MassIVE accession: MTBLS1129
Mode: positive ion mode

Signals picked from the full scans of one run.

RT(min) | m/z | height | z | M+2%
2.34 | 116.070 | 4.9e3 | - | -
2.34 | 91.054 | 4.5e3 | - | -
2.34 | 497.864 | 4.1e3 | - | -
2.34 | 665.309 | 4.1e3 | - | -
2.34 | 302.079 | 4.1e3 | - | -
2.34 | 178.134 | 3.9e3 | - | -
2.34 | 341.012 | 3.9e3 | - | -
2.34 | 498.265 | 3.8e3 | - | -
2.34 | 470.334 | 3.5e3 | - | -
2.34 | 548.939 | 3.5e3 | 3 | -
2.34 | 499.231 | 3.2e3 | - | -
2.34 | 622.073 | 7.9e3 | 2 | -
2.34 | 498.066 | 5.9e3 | - | -
2.34 | 389.203 | 5.7e3 | - | -
2.34 | 796.293 | 5.4e3 | - | -
2.34 | 493.289 | 5.0e3 | 2 | -
2.34 | 244.165 | 4.3e3 | - | -
2.34 | 273.071 | 3.6e3 | - | -
2.34 | 639.328 | 3.2e3 | - | -
2.35 | 638.807 | 3.4e3 | - | -
2.35 | 416.249 | 1.8e4 | 2 | -
2.35 | 258.182 | 1.2e4 | - | -
2.35 | 590.319 | 1.1e4 | - | -
2.35 | 366.185 | 8.5e3 | 3 | -
2.35 | 376.173 | 5.7e3 | - | -
2.35 | 548.773 | 4.5e3 | - | -
2.35 | 515.350 | 3.7e3 | - | -
2.35 | 626.352 | 3.3e3 | - | -
2.36 | 590.062 | 4.6e3 | - | -
2.36 | 622.814 | 4.5e3 | - | -
2.36 | 547.631 | 3.6e3 | 3 | -
2.37 | 531.214 | 1.1e4 | 1 | -
2.37 | 466.229 | 3.9e3 | - | -
2.37 | 258.423 | 3.7e3 | - | -
2.37 | 756.276 | 3.2e3 | - | -
2.37 | 405.600 | 1.0e4 | 2 | -
2.37 | 378.640 | 9.8e3 | 2 | -
2.37 | 367.655 | 9.6e3 | 2 | -
2.37 | 410.225 | 7.3e3 | - | -
2.37 | 605.260 | 5.2e3 | - | -
2.37 | 543.319 | 4.3e3 | - | -
2.37 | 397.613 | 4.3e3 | 2 | -
2.37 | 528.629 | 3.9e3 | - | -
2.37 | 772.244 | 3.5e3 | - | -
2.38 | 475.253 | 9.0e3 | - | -
2.38 | 577.264 | 7.7e3 | 1 | -
2.38 | 437.475 | 3.4e3 | - | -
2.38 | 379.633 | 1.5e4 | - | -
2.38 | 475.507 | 1.0e4 | - | -
2.38 | 441.331 | 1.0e4 | - | -
2.38 | 633.330 | 6.4e3 | 3 | -
2.38 | 484.741 | 3.6e3 | - | -
2.38 | 484.994 | 3.4e3 | - | -
2.39 | 682.039 | 1.2e4 | 3 | -
2.39 | 718.040 | 6.4e3 | 3 | -
2.39 | 720.306 | 4.4e3 | - | -
2.39 | 263.101 | 3.9e3 | - | -
2.39 | 332.180 | 3.7e3 | - | -
2.39 | 480.780 | 6.6e3 | 2 | -
2.39 | 358.208 | 6.1e3 | 3 | -
2.39 | 114.091 | 4.3e3 | - | -
2.39 | 169.046 | 4.3e3 | - | -
2.40 | 459.241 | 7.6e3 | 2 | -
2.40 | 692.043 | 1.1e4 | 3 | -
2.40 | 310.202 | 9.8e3 | 3 | -
2.40 | 456.234 | 8.1e3 | 2 | -
2.40 | 279.096 | 7.5e3 | - | -
2.40 | 873.509 | 7.1e3 | 1 | -
2.40 | 464.796 | 6.2e3 | 2 | -
2.40 | 304.493 | 5.4e3 | 3 | -
2.40 | 231.910 | 4.2e3 | - | -
2.40 | 509.607 | 4.1e3 | - | -
2.41 | 276.181 | 1.8e4 | 1 | -
2.41 | 448.748 | 9.2e3 | - | -
2.41 | 590.301 | 6.5e3 | 2 | -
2.41 | 341.860 | 4.2e3 | - | -
2.41 | 443.237 | 4.0e3 | - | -
2.41 | 412.558 | 3.5e3 | - | -
2.41 | 521.287 | 7.7e3 | 2 | -
2.41 | 488.727 | 5.8e3 | 2 | -
2.41 | 590.052 | 4.6e3 | 2 | -
2.41 | 404.896 | 4.5e3 | - | -
2.41 | 561.285 | 3.9e3 | 2 | -
2.41 | 606.837 | 3.9e3 | - | -
2.42 | 329.693 | 7.4e3 | 2 | -
2.42 | 132.103 | 3.8e3 | - | -
2.42 | 390.188 | 1.2e4 | 1 | -
2.42 | 499.699 | 5.4e3 | 2 | -
2.42 | 339.164 | 5.0e3 | - | -
2.42 | 372.177 | 3.6e3 | - | -
2.43 | 718.304 | 1.8e4 | 1 | -
2.43 | 378.631 | 1.5e4 | 2 | -
2.43 | 293.697 | 9.2e3 | 2 | -
2.43 | 362.193 | 8.5e3 | - | -
2.43 | 416.285 | 5.9e3 | - | -
2.43 | 374.199 | 3.9e3 | - | -
2.43 | 373.698 | 3.9e3 | - | -
2.43 | 198.940 | 3.4e3 | - | -
2.43 | 397.605 | 3.2e3 | - | -
2.43 | 288.169 | 5.6e3 | 2 | -
2.43 | 360.866 | 4.0e3 | - | -
2.44 | 283.175 | 2.1e4 | - | -
2.44 | 533.864 | 2.0e4 | - | -
2.44 | 667.079 | 1.5e4 | - | -
2.44 | 534.065 | 1.3e4 | - | -
2.44 | 666.826 | 1.2e4 | 2 | -
2.44 | 533.664 | 1.2e4 | - | -
2.44 | 272.936 | 6.5e3 | - | -
2.44 | 534.263 | 6.4e3 | - | -
2.44 | 475.916 | 4.9e3 | 3 | -
2.44 | 540.793 | 4.7e3 | 1 | -
2.44 | 686.313 | 7.8e3 | 1 | -
2.44 | 667.577 | 5.6e3 | - | -
2.44 | 362.635 | 5.3e3 | - | -
2.45 | 155.155 | 1.5e4 | 1 | -
2.45 | 118.065 | 4.6e3 | - | -
2.45 | 218.974 | 4.3e3 | - | -
2.45 | 517.301 | 4.3e3 | - | -
2.45 | 316.212 | 1.7e4 | 1 | -
2.45 | 361.678 | 6.5e3 | - | -
2.46 | 449.261 | 6.8e3 | 2 | -
2.46 | 231.910 | 4.4e3 | - | -
2.46 | 272.933 | 6.4e3 | - | -
2.46 | 336.704 | 6.3e3 | - | -
2.46 | 622.314 | 4.2e3 | 2 | -
2.46 | 570.347 | 3.6e3 | 3 | -
2.46 | 552.300 | 3.3e3 | - | -
2.47 | 547.949 | 6.5e3 | 3 | -
2.47 | 437.725 | 4.9e3 | 2 | -
2.47 | 763.381 | 3.8e3 | - | -
2.48 | 458.583 | 9.2e3 | 3 | -
2.48 | 491.757 | 6.7e3 | 2 | -
2.48 | 470.722 | 5.4e3 | - | -
2.48 | 469.774 | 5.2e3 | 2 | -
2.48 | 333.878 | 1.8e4 | 3 | -
2.48 | 430.885 | 7.6e3 | 3 | -
2.48 | 679.351 | 3.3e3 | 1 | -
2.49 | 500.310 | 1.0e4 | 2 | -
2.49 | 415.258 | 7.4e3 | 2 | -
2.49 | 301.120 | 6.7e3 | - | -
2.49 | 425.567 | 4.0e3 | - | -
2.49 | 371.223 | 3.9e3 | - | -
2.49 | 384.772 | 1.1e4 | 2 | -
2.49 | 424.898 | 1.0e4 | - | -
2.49 | 494.622 | 5.8e3 | 3 | -
2.49 | 481.244 | 4.1e3 | - | -
2.49 | 636.837 | 3.9e3 | 2 | -
2.49 | 768.531 | 3.7e3 | - | -
2.50 | 520.242 | 2.0e4 | 3 | -
2.50 | 760.881 | 1.3e4 | 2 | -
2.50 | 174.023 | 6.3e3 | - | -
2.50 | 505.264 | 5.5e3 | 3 | -
2.50 | 496.265 | 5.1e3 | - | -
2.50 | 771.870 | 4.8e3 | 2 | -
2.50 | 236.073 | 4.0e3 | - | -
2.50 | 507.592 | 3.6e3 | 3 | -
2.50 | 532.891 | 3.4e3 | - | -
2.50 | 779.852 | 6.8e3 | 2 | -
2.50 | 454.247 | 4.9e3 | 2 | -
2.50 | 514.918 | 3.6e3 | - | -
2.50 | 382.161 | 3.5e3 | - | -
2.51 | 438.914 | 1.5e4 | - | -
2.51 | 688.353 | 4.7e3 | 2 | -
2.51 | 257.979 | 4.6e3 | - | -
2.51 | 439.581 | 4.5e3 | - | -
2.51 | 210.054 | 4.3e3 | - | -
2.51 | 268.660 | 4.0e3 | - | -
2.51 | 188.071 | 1.8e4 | 1 | -
2.51 | 247.144 | 1.2e4 | - | -
2.51 | 496.095 | 3.4e3 | - | -
2.52 | 198.941 | 2.0e4 | - | -
2.52 | 429.255 | 1.8e4 | - | -
2.52 | 188.920 | 1.4e4 | - | -
2.52 | 285.101 | 1.4e4 | - | -
2.52 | 231.907 | 8.5e3 | - | -
2.52 | 280.097 | 8.5e3 | - | -
2.52 | 101.951 | 6.5e3 | - | -
2.52 | 229.144 | 5.0e3 | - | -
2.52 | 343.201 | 4.1e3 | - | -
2.52 | 585.373 | 8.0e3 | 1 | -
2.52 | 120.081 | 7.8e3 | - | -
2.52 | 391.724 | 7.2e3 | 2 | -
2.52 | 380.222 | 4.8e3 | 2 | -
2.52 | 126.989 | 4.2e3 | - | -
2.52 | 393.728 | 3.9e3 | 2 | -
2.52 | 558.740 | 3.5e3 | - | -
2.53 | 383.190 | 3.9e3 | - | -
2.53 | 534.254 | 3.6e3 | - | -
2.53 | 540.779 | 3.3e3 | - | -
2.53 | 295.129 | 8.5e3 | 1 | -
2.53 | 523.234 | 6.6e3 | - | -
2.53 | 765.368 | 6.3e3 | - | -
2.53 | 177.954 | 5.3e3 | - | -
2.53 | 392.928 | 4.7e3 | - | -
2.53 | 616.314 | 4.5e3 | 1 | -
2.53 | 452.915 | 3.7e3 | - | -
2.54 | 508.973 | 5.7e3 | 3 | -
2.54 | 616.714 | 4.9e3 | - | -
2.54 | 456.944 | 4.6e3 | - | -
2.54 | 457.272 | 4.1e3 | - | -
